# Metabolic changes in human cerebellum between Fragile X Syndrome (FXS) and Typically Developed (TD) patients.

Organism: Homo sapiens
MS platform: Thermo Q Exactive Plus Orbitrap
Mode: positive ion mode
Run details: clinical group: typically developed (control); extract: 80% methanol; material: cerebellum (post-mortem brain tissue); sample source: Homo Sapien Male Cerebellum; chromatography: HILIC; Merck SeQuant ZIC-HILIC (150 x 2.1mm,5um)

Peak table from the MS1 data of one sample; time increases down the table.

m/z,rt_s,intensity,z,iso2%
361.017,629,1.1e5,-,-
102.055,629,6.6e4,-,-
212.106,629,6.2e4,-,-
906.097,629,5.7e4,-,-
363.013,629,5.6e4,-,-
132.981,629,4.5e4,-,-
299.085,629,3.3e4,-,-
114.105,629,2.1e4,-,-
766.621,630,1.4e5,-,-
365.036,630,5.0e4,-,-
536.165,630,3.0e4,-,-
138.091,630,2.5e4,-,-
317.018,630,2.3e4,-,-
137.071,630,2.1e4,-,-
830.255,632,5.0e4,-,-
122.077,632,2.8e4,-,-
114.055,632,2.5e4,-,-
136.112,632,2.4e4,-,-
73.077,632,2.2e4,-,-
664.740,633,9.8e4,-,-
242.642,633,9.3e4,-,-
204.147,633,3.3e4,-,-
176.092,633,3.3e4,-,-
255.195,633,2.5e4,-,-
149.096,633,2.3e4,-,-
147.065,633,2.1e4,-,-
830.924,635,3.6e4,-,-
211.169,635,2.3e4,-,-
173.165,635,2.1e4,-,-
766.545,636,1.2e5,-,-
664.606,636,4.5e4,-,-
291.082,636,4.2e4,-,-
759.221,636,3.5e4,-,-
336.140,636,3.5e4,-,-
392.287,636,3.3e4,-,-
168.102,636,2.4e4,-,-
171.100,638,3.1e4,-,-
134.045,638,2.7e4,-,-
278.881,638,2.6e4,-,-
155.047,638,2.3e4,-,-
